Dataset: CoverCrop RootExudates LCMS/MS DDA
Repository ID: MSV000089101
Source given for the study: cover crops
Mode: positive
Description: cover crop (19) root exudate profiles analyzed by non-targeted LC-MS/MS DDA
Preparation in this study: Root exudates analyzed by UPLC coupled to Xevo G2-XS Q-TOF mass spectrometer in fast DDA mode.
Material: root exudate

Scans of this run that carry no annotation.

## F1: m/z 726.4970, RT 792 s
m/z | rel. int.
686.6188 | 15
686.4731 | 20
685.4402 | 13
684.4578 | 31
683.4796 | 100
621.5002 | 12
585.5027 | 11
585.4828 | 42
585.4058 | 10
571.4717 | 10
568.1489 | 11
563.5140 | 16
563.4932 | 15
555.4448 | 12
524.4879 | 11
329.1479 | 13
164.0096 | 38
120.9692 | 27

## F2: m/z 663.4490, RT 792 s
m/z | rel. int.
663.4422 | 100
645.4319 | 6
645.0698 | 9
630.2643 | 5
623.4464 | 26
623.4035 | 6
610.6041 | 6
607.3834 | 16
601.3645 | 6
552.3442 | 8
473.3356 | 5
299.1538 | 6
294.1244 | 6
225.0880 | 6
221.2197 | 6
200.1654 | 6
183.0584 | 5
83.0833 | 7

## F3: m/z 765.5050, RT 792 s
m/z | rel. int.
749.5212 | 36
709.1718 | 100
708.5360 | 37
708.1730 | 37
707.5128 | 41
707.1615 | 96
655.4731 | 52
650.2548 | 63
571.1151 | 46
550.3881 | 45
538.3632 | 36
407.3694 | 41
363.1828 | 43
358.1949 | 34
339.2628 | 54
311.3098 | 43
210.1558 | 37
81.0714 | 36

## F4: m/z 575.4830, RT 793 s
m/z | rel. int.
564.6611 | 100
519.3940 | 43
514.3541 | 73
451.3112 | 39
445.8685 | 39
371.0714 | 45
363.3520 | 39
323.2523 | 49
277.1674 | 59
263.1100 | 35
239.2439 | 80
217.1928 | 35
213.9186 | 35
209.1491 | 55
209.1062 | 53
192.1600 | 96
183.1677 | 39
87.0527 | 63

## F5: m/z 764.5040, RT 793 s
m/z | rel. int.
764.5053 | 100
746.7812 | 7
728.9774 | 5
707.1982 | 6
707.1666 | 22
704.4227 | 5
703.9199 | 5
697.4994 | 6
687.4975 | 6
679.5427 | 6
590.3726 | 5
493.3908 | 5
425.2601 | 6
419.2779 | 5
367.1261 | 5
305.2599 | 5
233.1117 | 6
89.0641 | 5

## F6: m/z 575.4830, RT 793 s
m/z | rel. int.
575.4804 | 100
561.1294 | 20
524.3347 | 30
517.4359 | 21
477.3683 | 22
447.2996 | 31
390.9644 | 37
353.1596 | 23
331.3145 | 26
326.2314 | 21
284.2482 | 22
276.2224 | 22
265.2438 | 20
264.2391 | 21
260.1166 | 29
249.0965 | 20
133.0841 | 22
97.0674 | 23

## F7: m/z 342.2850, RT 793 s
m/z | rel. int.
328.3093 | 29
313.1734 | 33
302.0753 | 50
301.0783 | 100
271.2419 | 29
269.2305 | 39
267.0129 | 29
245.1182 | 86
221.1174 | 67
215.1447 | 41
215.1325 | 36
194.1132 | 30
174.1060 | 62
173.1283 | 32
173.1000 | 52
157.0267 | 33
155.0813 | 33
121.1063 | 27

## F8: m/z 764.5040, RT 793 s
m/z | rel. int.
752.5579 | 20
708.1732 | 93
707.1894 | 47
707.1625 | 100
669.5240 | 21
601.5058 | 23
577.4916 | 22
541.1309 | 48
537.2815 | 22
416.3102 | 22
398.3879 | 21
398.2591 | 17
397.3993 | 17
397.3832 | 51
397.1194 | 18
357.7536 | 23
297.1436 | 33
183.0603 | 26

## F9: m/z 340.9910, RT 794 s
m/z | rel. int.
323.2629 | 25
310.2470 | 34
301.0728 | 82
299.2331 | 29
240.0925 | 27
233.1121 | 28
221.0857 | 42
211.1462 | 25
211.0946 | 48
157.0568 | 25
155.1715 | 100
153.0494 | 27
143.0889 | 27
135.0805 | 27
113.1046 | 87
102.0897 | 56
99.0481 | 25
83.0874 | 30

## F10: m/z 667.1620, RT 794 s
m/z | rel. int.
511.3709 | 13
508.4283 | 11
431.0874 | 8
430.0975 | 19
429.1027 | 31
429.0887 | 87
429.0757 | 34
356.0803 | 12
355.0678 | 22
342.0311 | 14
342.0201 | 38
341.0326 | 49
341.0167 | 100
327.2547 | 25
267.0060 | 14
224.1122 | 10
221.0910 | 8
207.0425 | 36

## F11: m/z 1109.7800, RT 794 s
m/z | rel. int.
1109.7642 | 100
1107.8335 | 2
1101.2014 | 2
1028.9612 | 3
879.5173 | 3
301.0979 | 5

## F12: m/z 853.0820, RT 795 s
m/z | rel. int.
853.0780 | 100
825.4600 | 4
817.7177 | 5
817.6111 | 8
801.5857 | 4
764.4859 | 4
679.4352 | 5
606.9590 | 6
592.0693 | 5
510.3777 | 5
447.1137 | 4
429.0836 | 4
341.1385 | 4
234.1745 | 5
227.2082 | 16
176.0932 | 5
129.0944 | 5
117.0951 | 4

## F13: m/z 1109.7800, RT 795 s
m/z | rel. int.
1026.6140 | 100
1024.9076 | 66
766.9996 | 69
750.5187 | 69
726.5175 | 83
522.2371 | 69

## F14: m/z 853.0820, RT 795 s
m/z | rel. int.
853.0790 | 100
807.5052 | 3
768.4783 | 6
677.3431 | 5
655.4269 | 5
607.9073 | 3
597.4855 | 3
441.2971 | 4
424.2503 | 4
372.1177 | 7
295.1973 | 4
291.2228 | 3
281.0606 | 3
240.1398 | 5
224.0703 | 4
217.1568 | 4
176.0930 | 9
103.0762 | 4

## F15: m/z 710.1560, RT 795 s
m/z | rel. int.
697.3058 | 29
696.8049 | 31
694.4856 | 47
672.4772 | 39
668.9721 | 31
665.4684 | 100
648.4792 | 29
452.2883 | 32
445.3087 | 61
432.2744 | 32
348.1839 | 29
309.2730 | 29
274.1858 | 45
269.2563 | 29
239.1604 | 29
175.1270 | 42
167.1095 | 40

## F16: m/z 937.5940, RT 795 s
m/z | rel. int.
937.5868 | 100
892.5267 | 1
876.5208 | 1
856.9959 | 1
837.7277 | 1
775.5425 | 1
766.3353 | 2
745.5339 | 1
703.5071 | 1
665.3738 | 1
659.3721 | 1
623.9388 | 2
607.7637 | 1
581.3902 | 1
505.3221 | 1
449.2578 | 1
395.2610 | 1
173.1242 | 1

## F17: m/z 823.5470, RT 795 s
m/z | rel. int.
823.5574 | 100
783.5132 | 3
773.5493 | 3
767.2150 | 3
739.5356 | 4
738.8239 | 4
738.5614 | 6
738.5364 | 5
590.9595 | 3
523.4855 | 4
449.3639 | 3
442.2892 | 3
441.2863 | 4
434.3779 | 6
421.2908 | 9
414.2923 | 5
406.3297 | 5
305.2589 | 6

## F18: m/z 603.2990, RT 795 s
m/z | rel. int.
591.8615 | 56
586.3461 | 56
563.4427 | 44
556.4449 | 64
543.4284 | 100
459.3246 | 60
436.1938 | 44
433.2952 | 53
397.2233 | 44
340.3387 | 91
326.9625 | 47
323.1555 | 64
308.1116 | 49
289.2035 | 42
275.2730 | 49
143.1256 | 40
81.0719 | 53
79.0545 | 40

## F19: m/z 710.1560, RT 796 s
m/z | rel. int.
710.1652 | 100
697.4651 | 8
693.4627 | 10
674.5620 | 9
669.3469 | 7
668.5056 | 7
646.5116 | 7
625.9249 | 8
621.9199 | 7
497.4116 | 6
441.8451 | 13
441.2913 | 6
373.2139 | 7
373.0862 | 7
358.1600 | 8
243.1349 | 7
223.8833 | 13
203.0746 | 7

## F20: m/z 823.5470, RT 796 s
m/z | rel. int.
823.5496 | 100
805.3956 | 3
798.8672 | 3
778.6188 | 3
753.1186 | 3
739.5681 | 4
642.3036 | 3
608.3445 | 3
587.3106 | 5
578.3373 | 3
530.0972 | 3
516.3524 | 8
509.4480 | 3
478.0823 | 3
443.0247 | 5
441.2935 | 6
401.2877 | 3
175.1343 | 3

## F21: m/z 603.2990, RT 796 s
m/z | rel. int.
586.4478 | 51
562.4014 | 73
545.3851 | 51
505.3346 | 49
483.3793 | 61
440.3679 | 44
412.3188 | 54
347.2122 | 44
313.2419 | 63
299.1587 | 46
219.1248 | 46
219.0600 | 61
177.1147 | 51
175.1280 | 51
166.1382 | 49
161.1295 | 61
107.0818 | 46
77.0003 | 100

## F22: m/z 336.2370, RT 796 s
m/z | rel. int.
336.2346 | 100
320.2260 | 25
308.2130 | 34
296.1088 | 13
295.2172 | 16
292.1832 | 22
291.1165 | 14
279.1027 | 17
277.1882 | 16
265.1985 | 18
265.1323 | 14
238.1476 | 29
236.1428 | 28
224.1445 | 11
148.0862 | 10
137.0985 | 14
100.0804 | 14
95.0783 | 10

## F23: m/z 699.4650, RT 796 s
m/z | rel. int.
699.4727 | 100
693.8898 | 3
681.6451 | 3
657.4554 | 3
586.0971 | 7
585.3702 | 4
520.5086 | 3
519.5046 | 5
515.4899 | 3
444.9976 | 3
362.2637 | 3
354.1498 | 3
352.2483 | 3
301.0742 | 3
272.2558 | 3
264.2667 | 8
194.1898 | 3
151.1504 | 3

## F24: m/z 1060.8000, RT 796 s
m/z | rel. int.
1044.7772 | 23
979.9318 | 16
829.6959 | 18
816.5300 | 21
794.0245 | 18
714.4810 | 20
667.9598 | 16
659.0849 | 16
656.7162 | 16
535.3853 | 24
491.3599 | 16
441.2791 | 38
272.2346 | 16
227.2019 | 100
149.0624 | 27

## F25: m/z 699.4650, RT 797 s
m/z | rel. int.
699.4695 | 100
682.5875 | 2
645.4689 | 3
644.4108 | 7
627.4913 | 3
601.3431 | 3
549.4022 | 5
525.3787 | 4
519.5174 | 6
519.4988 | 4
454.7512 | 6
445.1626 | 2
432.4083 | 3
233.1796 | 2
225.1151 | 2
204.1037 | 2
184.1163 | 3
164.0150 | 2

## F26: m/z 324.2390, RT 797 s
m/z | rel. int.
316.2950 | 5
296.2443 | 5
295.1491 | 8
294.1359 | 5
285.1029 | 10
284.2941 | 100
283.2827 | 7
281.1706 | 5
280.2057 | 4
252.1812 | 4
241.1875 | 16
227.1663 | 5
132.0541 | 6
129.0659 | 4
116.1056 | 8
102.0963 | 5
92.0593 | 4
88.0800 | 5

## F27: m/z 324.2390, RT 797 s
m/z | rel. int.
310.1484 | 20
284.2957 | 87
284.2862 | 67
283.2711 | 23
283.2279 | 22
268.2190 | 100
267.1065 | 18
266.1900 | 18
264.2651 | 18
252.1639 | 21
251.0914 | 20
238.1603 | 18
223.1334 | 24
212.1493 | 23
184.9553 | 25
184.1118 | 18
171.1150 | 22
142.1237 | 21

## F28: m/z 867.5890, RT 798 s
m/z | rel. int.
867.5853 | 100
833.5225 | 5
803.5582 | 6
797.5092 | 8
795.4952 | 5
767.6532 | 4
671.4510 | 4
602.3758 | 4
550.4982 | 4
535.3995 | 4
526.4107 | 5
449.3724 | 5
447.2946 | 20
369.3983 | 7
311.3239 | 4
251.1954 | 6
233.1672 | 4
194.1027 | 6

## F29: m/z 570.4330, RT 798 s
m/z | rel. int.
552.5231 | 62
534.4822 | 42
516.4865 | 42
511.0579 | 44
413.2956 | 55
404.2946 | 36
386.3442 | 32
372.2174 | 42
312.2554 | 61
299.2803 | 36
280.2733 | 53
264.2385 | 32
262.2591 | 47
250.2662 | 100
221.1334 | 56
133.0844 | 61
109.1012 | 32
89.0591 | 36

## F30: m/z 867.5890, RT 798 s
m/z | rel. int.
828.3803 | 27
821.3513 | 20
801.6050 | 22
762.2593 | 25
708.5001 | 19
683.4733 | 25
506.0390 | 27
495.0907 | 23
493.1845 | 100
489.3226 | 36
473.4229 | 21
455.2927 | 19
453.1147 | 20
449.3495 | 20
430.2274 | 23
302.1948 | 32
297.1576 | 21
166.1297 | 60

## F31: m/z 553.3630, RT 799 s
m/z | rel. int.
546.7361 | 33
536.4750 | 46
518.3112 | 39
516.3829 | 100
449.1556 | 49
329.2256 | 34
328.2378 | 34
301.1049 | 54
286.1659 | 36
283.1829 | 39
282.2737 | 45
272.2615 | 57
249.1488 | 30
247.2393 | 30
247.0433 | 42
215.1357 | 30
173.0808 | 31
133.0858 | 30

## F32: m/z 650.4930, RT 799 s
m/z | rel. int.
632.4181 | 64
619.5062 | 54
613.3923 | 56
605.5374 | 56
555.0515 | 62
445.2617 | 51
420.3353 | 51
367.2741 | 54
362.2312 | 64
353.2364 | 56
311.1953 | 85
253.1363 | 49
239.1185 | 56
210.1509 | 77
189.0548 | 100
155.1432 | 64
108.0887 | 95
81.0382 | 79

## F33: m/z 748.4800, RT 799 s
m/z | rel. int.
748.4901 | 100
731.5712 | 6
715.5149 | 4
675.4755 | 5
640.5753 | 4
606.3842 | 5
562.3438 | 4
490.4099 | 5
486.9478 | 4
485.2443 | 4
447.3057 | 4
397.1690 | 10
389.2528 | 5
327.2286 | 4
215.1499 | 6
208.1346 | 5
183.0718 | 4
59.0459 | 6

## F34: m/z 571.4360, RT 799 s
m/z | rel. int.
554.5181 | 49
553.5113 | 56
538.3606 | 89
535.4928 | 33
532.3740 | 33
525.3503 | 31
517.4718 | 34
505.3405 | 34
371.2229 | 85
280.2692 | 100
265.1671 | 31
251.2388 | 34
217.1765 | 43
159.0751 | 34
145.1045 | 34
133.0857 | 77
117.0893 | 41
87.0408 | 33

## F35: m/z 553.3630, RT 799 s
m/z | rel. int.
546.8386 | 38
536.3003 | 38
515.4399 | 44
513.3274 | 40
509.3418 | 53
507.2984 | 35
471.3690 | 38
392.1801 | 100
379.2712 | 60
371.1111 | 35
244.1215 | 40
244.0681 | 51
151.1443 | 35
133.0814 | 67
91.0511 | 36
89.0607 | 33
83.0854 | 51
82.0720 | 51

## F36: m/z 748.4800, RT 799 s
m/z | rel. int.
730.4791 | 51
723.5022 | 67
709.3338 | 74
671.9246 | 56
605.4374 | 100
601.4487 | 70
489.3091 | 53
486.7726 | 79
474.3013 | 65
467.3814 | 51
455.2118 | 60
434.3051 | 63
404.2188 | 65
402.1749 | 53
321.1329 | 56
295.6999 | 53
217.0370 | 49
215.1287 | 84

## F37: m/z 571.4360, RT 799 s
m/z | rel. int.
571.4387 | 100
559.3807 | 46
554.2924 | 10
553.5319 | 11
509.3997 | 11
505.4951 | 24
497.2931 | 13
489.2957 | 10
468.3828 | 12
398.1320 | 13
320.3342 | 11
309.3318 | 23
306.1831 | 13
299.1591 | 28
289.1114 | 31
262.2620 | 11
221.1368 | 11
134.0939 | 10

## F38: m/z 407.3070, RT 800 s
m/z | rel. int.
389.3276 | 25
357.3533 | 52
308.0310 | 29
287.2744 | 51
243.2217 | 44
223.1547 | 25
213.1745 | 27
189.1609 | 45
187.8169 | 25
183.1843 | 24
181.1005 | 25
173.1317 | 37
149.1344 | 63
133.0842 | 24
121.0981 | 24
109.1038 | 100
107.0939 | 30
95.0861 | 54

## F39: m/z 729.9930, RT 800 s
m/z | rel. int.
729.9980 | 100
689.0463 | 3
685.4505 | 3
645.4373 | 4
635.1168 | 3
590.5409 | 2
589.5269 | 2
516.2616 | 2
437.2266 | 3
405.2439 | 7
400.2614 | 5
385.2669 | 2
277.2055 | 2
175.1434 | 2
117.0955 | 2
114.0569 | 3
100.0833 | 2
97.0707 | 2

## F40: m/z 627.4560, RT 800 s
m/z | rel. int.
592.4581 | 100
587.3384 | 42
573.4550 | 38
569.1175 | 53
568.4864 | 81
516.3431 | 42
515.3562 | 42
415.2555 | 41
411.3423 | 47
279.2382 | 31
221.0788 | 36
203.1857 | 47
161.1402 | 89
155.1414 | 70
138.1228 | 39
133.0896 | 42
133.0821 | 58
121.1022 | 38

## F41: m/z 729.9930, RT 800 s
m/z | rel. int.
729.9904 | 100
712.5569 | 6
687.4644 | 12
672.5217 | 17
668.5117 | 6
640.0901 | 6
620.1489 | 8
566.5219 | 7
562.2851 | 5
549.4940 | 6
536.8460 | 7
488.4288 | 6
485.2948 | 9
482.2959 | 5
458.2027 | 5
409.2736 | 11
372.0943 | 5
300.1658 | 6

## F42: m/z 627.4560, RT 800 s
m/z | rel. int.
587.3191 | 23
568.5508 | 20
568.5053 | 100
568.4873 | 36
540.4161 | 19
438.2535 | 18
425.3200 | 22
411.3512 | 41
408.3517 | 19
339.2223 | 22
268.1421 | 20
257.1246 | 38
223.1599 | 20
217.1621 | 53
195.1049 | 26
153.0490 | 18
133.0853 | 42
131.0735 | 20

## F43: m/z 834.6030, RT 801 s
m/z | rel. int.
834.6075 | 100
793.0142 | 2
777.5398 | 5
650.0931 | 2
620.1329 | 2
619.4228 | 2
562.0479 | 3
504.1065 | 3
491.0760 | 3
429.2975 | 4
390.2998 | 2
357.0789 | 4
356.0737 | 13
355.0854 | 2
292.2279 | 2
283.0482 | 2
223.0811 | 2
133.0911 | 3

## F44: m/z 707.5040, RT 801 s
m/z | rel. int.
690.4836 | 25
663.4667 | 51
663.4494 | 100
615.4245 | 43
565.5251 | 39
565.5021 | 20
551.3500 | 43
469.3737 | 22
443.3319 | 17
441.2977 | 17
419.1221 | 17
361.2330 | 30
301.0970 | 18
301.0693 | 17
204.1482 | 17
198.0569 | 17
175.1398 | 33
127.0788 | 22

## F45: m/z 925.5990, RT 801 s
m/z | rel. int.
925.6000 | 100
887.3365 | 4
884.3751 | 4
881.5409 | 4
816.4478 | 4
758.4514 | 4
739.4205 | 4
736.5833 | 4
694.7695 | 5
660.8300 | 5
648.5948 | 4
583.3446 | 4
494.3594 | 4
456.3050 | 5
427.3113 | 4
398.2168 | 7
204.1068 | 3
97.0648 | 6

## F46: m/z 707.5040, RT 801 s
m/z | rel. int.
707.5127 | 100
663.4448 | 33
662.4509 | 11
661.4150 | 31
660.2207 | 14
652.3920 | 11
617.4236 | 11
566.5052 | 12
565.5156 | 35
564.5150 | 12
554.2386 | 10
511.9976 | 10
365.3099 | 23
321.2549 | 10
313.2733 | 15
258.1047 | 15
198.1172 | 23
175.1390 | 15

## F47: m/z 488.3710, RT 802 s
m/z | rel. int.
488.3695 | 12
328.2585 | 17
327.2548 | 100
99.1180 | 4

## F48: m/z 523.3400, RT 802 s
m/z | rel. int.
523.3398 | 100
467.2978 | 33
436.0092 | 22
430.3468 | 21
396.3534 | 17
357.1861 | 15
324.3362 | 14
291.2726 | 17
267.1070 | 15
263.1653 | 28
255.1651 | 15
239.1591 | 15
191.0690 | 18
182.1197 | 15
138.0893 | 14
133.0827 | 19
109.1032 | 15
86.1070 | 24

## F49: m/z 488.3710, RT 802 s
m/z | rel. int.
328.2655 | 15
328.2530 | 10
327.2537 | 100
127.1211 | 4

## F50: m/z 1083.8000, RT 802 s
m/z | rel. int.
1083.8057 | 100
1066.8385 | 8
1045.6497 | 14
970.5060 | 9
947.5284 | 8
932.9366 | 7
875.1008 | 13
847.5416 | 7
830.8524 | 10
717.4850 | 9
675.5786 | 6
637.4129 | 11
511.3574 | 7
455.3144 | 16
401.2851 | 8
189.0921 | 7
173.1373 | 10
74.1009 | 19

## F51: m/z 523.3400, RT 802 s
m/z | rel. int.
483.1126 | 19
477.4741 | 19
467.2999 | 100
401.3751 | 33
393.1812 | 19
365.1179 | 23
344.1609 | 33
326.1150 | 29
325.2101 | 22
292.1289 | 19
283.1724 | 19
266.9117 | 21
256.2636 | 27
249.1815 | 27
197.0590 | 20
127.0822 | 24
116.1093 | 33
81.0717 | 32

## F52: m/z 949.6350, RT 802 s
m/z | rel. int.
949.6276 | 100
932.6843 | 3
893.5478 | 3
891.6444 | 3
868.9753 | 3
832.6404 | 2
819.9692 | 2
704.7689 | 2
660.6851 | 4
660.3270 | 3
624.9348 | 2
445.1297 | 3
394.0532 | 2
384.2155 | 2
375.1032 | 3
176.1296 | 3
172.1323 | 4
116.1079 | 2

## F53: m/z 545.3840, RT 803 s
m/z | rel. int.
517.3232 | 82
500.2804 | 43
499.3979 | 50
468.3473 | 50
454.2788 | 65
410.1172 | 41
398.2711 | 41
350.8499 | 48
329.1993 | 48
327.2809 | 74
297.1950 | 100
291.1560 | 61
261.0796 | 39
260.9987 | 59
245.2278 | 87
230.2080 | 67
179.0869 | 50
127.0719 | 43

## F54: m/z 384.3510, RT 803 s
m/z | rel. int.
366.3654 | 71
344.2415 | 71
344.0224 | 37
343.2316 | 39
335.1195 | 40
315.2757 | 42
286.1393 | 40
217.1639 | 42
217.1147 | 37
189.1344 | 39
125.0980 | 44
95.0876 | 89
93.0770 | 52
91.0548 | 47
86.0663 | 37
85.1078 | 79
82.0776 | 81
69.0726 | 100

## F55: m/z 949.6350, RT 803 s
m/z | rel. int.
949.6237 | 100
942.1920 | 5
838.0657 | 6
819.4467 | 3
728.9695 | 5
646.0713 | 11
429.0972 | 5
410.2266 | 3
357.7812 | 5
349.2574 | 5
309.1846 | 3
176.1331 | 4

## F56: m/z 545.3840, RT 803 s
m/z | rel. int.
513.3317 | 47
500.3226 | 42
471.2764 | 56
445.4270 | 64
445.1466 | 100
428.4141 | 49
427.2056 | 44
327.2799 | 49
262.1771 | 44
207.1071 | 60
177.1060 | 53
173.0932 | 49
151.1010 | 44
119.9562 | 40

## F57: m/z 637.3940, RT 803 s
m/z | rel. int.
620.5189 | 21
619.4993 | 18
603.4099 | 16
601.4061 | 14
593.6080 | 100
593.5928 | 64
592.9241 | 25
575.4985 | 19
560.0809 | 28
496.3778 | 15
481.3403 | 18
475.4519 | 17
316.1968 | 14
263.2362 | 16
251.0808 | 15
243.1471 | 23
203.1847 | 14
180.1797 | 16

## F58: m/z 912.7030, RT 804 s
m/z | rel. int.
912.6978 | 100
868.6348 | 3
825.5798 | 3
801.4601 | 3
765.4655 | 3
749.7557 | 3
697.5463 | 3
500.3730 | 3
447.3478 | 4
367.9711 | 3
359.2753 | 6
347.2543 | 3
271.2309 | 3
227.2088 | 3
227.1965 | 3
199.0771 | 4
176.1318 | 3
100.1105 | 3

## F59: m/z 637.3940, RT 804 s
m/z | rel. int.
620.5352 | 32
593.6014 | 39
577.4733 | 30
574.3624 | 47
538.2309 | 52
484.2957 | 37
482.3011 | 43
455.3167 | 32
447.4123 | 33
327.3383 | 100
309.3431 | 97
309.3248 | 38
231.1237 | 32
221.0877 | 30
218.1757 | 37
208.1732 | 100
113.0711 | 42
102.0619 | 33

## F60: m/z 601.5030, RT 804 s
m/z | rel. int.
601.5031 | 100
584.4611 | 16
560.3684 | 10
546.3638 | 18
506.8900 | 12
396.3635 | 11
321.2323 | 12
313.1867 | 9
313.1656 | 12
273.1672 | 9
236.1540 | 9
219.0870 | 9
201.1628 | 9
185.1262 | 10
177.1199 | 16
175.1470 | 13
121.1020 | 11
71.0851 | 10

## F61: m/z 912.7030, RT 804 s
m/z | rel. int.
912.7064 | 100
857.4493 | 3
825.7564 | 3
795.7435 | 3
713.2537 | 5
691.1033 | 4
674.3306 | 4
597.5032 | 3
547.3131 | 6
448.3625 | 3
443.3212 | 3
441.3008 | 4
341.2199 | 3
271.2343 | 3
227.2014 | 11
173.1167 | 3
145.0635 | 3
117.0884 | 3

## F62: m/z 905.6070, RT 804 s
m/z | rel. int.
905.6184 | 100
891.9391 | 4
877.5219 | 3
865.0073 | 4
843.5687 | 3
797.6829 | 5
627.8746 | 3
537.2484 | 4
407.2980 | 3
164.9290 | 3
117.0911 | 3

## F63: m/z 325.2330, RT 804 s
m/z | rel. int.
296.1572 | 55
284.2689 | 43
284.2499 | 55
279.1599 | 71
278.1482 | 96
269.1210 | 78
267.1957 | 47
267.0017 | 55
266.1025 | 49
242.0941 | 47
241.1008 | 100
240.2321 | 43
213.1453 | 47
209.0812 | 45
173.1298 | 65
149.0453 | 57
119.0844 | 57
111.0505 | 57

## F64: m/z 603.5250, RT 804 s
m/z | rel. int.
586.3969 | 30
585.8546 | 48
513.3918 | 26
462.3661 | 29
437.2094 | 30
359.0382 | 30
344.1483 | 29
334.2232 | 32
334.0384 | 35
305.1401 | 32
303.1620 | 29
301.2745 | 100
205.0583 | 29
199.1679 | 26
184.1145 | 35
177.1187 | 32
169.1007 | 36
117.0889 | 29

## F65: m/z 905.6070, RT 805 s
m/z | rel. int.
905.6014 | 100
878.5983 | 2
877.6106 | 2
837.5340 | 1
810.3087 | 2
780.4085 | 1
778.4135 | 1
721.9731 | 1
667.9350 | 1
635.5671 | 2
577.4355 | 2
525.3972 | 2
256.1890 | 2
221.0760 | 1

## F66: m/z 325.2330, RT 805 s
m/z | rel. int.
325.2351 | 55
295.1399 | 37
285.2979 | 22
284.3115 | 23
284.2964 | 100
284.1113 | 22
269.1232 | 42
266.2326 | 25
255.1124 | 23
255.1022 | 36
243.0978 | 30
213.1453 | 26
205.1228 | 27
201.1518 | 52
200.1445 | 37
200.0624 | 55
119.0824 | 23
99.0410 | 20

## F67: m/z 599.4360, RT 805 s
m/z | rel. int.
473.8915 | 4
343.1634 | 4
328.2598 | 11
327.2566 | 100
194.0412 | 8
137.0970 | 6
129.0615 | 15
111.0509 | 7
85.0992 | 4

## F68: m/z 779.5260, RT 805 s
m/z | rel. int.
779.5338 | 100
766.9574 | 4
765.4705 | 4
735.5468 | 4
696.4146 | 5
614.8040 | 7
569.3445 | 8
538.4448 | 8
524.4711 | 5
524.3635 | 4
523.4574 | 4
503.1919 | 5
483.2886 | 5
409.3087 | 6
391.3205 | 4
325.3161 | 14
277.1933 | 7
100.1132 | 5

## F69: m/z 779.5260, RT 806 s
m/z | rel. int.
776.7418 | 80
764.9207 | 48
763.5184 | 89
697.9559 | 52
474.4529 | 61
454.2696 | 45
313.0439 | 100
289.1818 | 55
258.1599 | 41
233.1749 | 43
127.0727 | 48

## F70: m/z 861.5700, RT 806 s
m/z | rel. int.
861.5781 | 100
817.3878 | 1
808.8178 | 1
785.9896 | 1
778.9791 | 3
776.5714 | 1
773.5385 | 1
761.0331 | 2
759.4780 | 1
700.6539 | 1
594.4979 | 2
575.5164 | 1
486.2643 | 1
442.2922 | 1
279.1709 | 1
225.2228 | 1
194.1521 | 2
177.1292 | 1

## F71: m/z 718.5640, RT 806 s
m/z | rel. int.
718.5729 | 17
656.5223 | 5
561.3881 | 7
557.5363 | 21
556.5506 | 10
556.5212 | 59
550.2971 | 6
543.5149 | 7
540.5122 | 5
539.5380 | 39
539.5143 | 23
538.5545 | 6
538.5210 | 100
538.4805 | 6
380.2463 | 5
272.2561 | 8
213.1979 | 7
157.1046 | 6

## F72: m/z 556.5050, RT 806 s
m/z | rel. int.
540.5463 | 16
539.5406 | 12
539.5159 | 27
539.4295 | 11
538.5571 | 15
538.5251 | 100
520.5242 | 34
371.2259 | 12
360.2923 | 26
302.3082 | 16
276.2528 | 11
273.2666 | 13
266.2930 | 12
261.1375 | 14
259.2348 | 14
203.0564 | 9
133.0886 | 19
95.0832 | 13

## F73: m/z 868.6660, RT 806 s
m/z | rel. int.
860.0536 | 24
830.6194 | 30
805.5831 | 37
795.5472 | 35
744.3485 | 24
700.0632 | 26
677.4595 | 20
563.3573 | 30
518.3730 | 20
461.1487 | 25
451.2445 | 22
416.3010 | 22
340.1805 | 20
231.1746 | 37
228.2059 | 100
227.2064 | 94
181.0476 | 46
179.1143 | 23

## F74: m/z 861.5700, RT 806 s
m/z | rel. int.
861.5696 | 100
845.2978 | 2
786.4225 | 2
776.5908 | 4
764.5217 | 1
742.5066 | 2
670.4679 | 2
630.9767 | 3
547.3730 | 1
509.2199 | 2
504.2732 | 1
488.2190 | 2
339.2952 | 1
301.1107 | 1
277.2262 | 2
223.0824 | 1
221.1462 | 2
166.0886 | 2
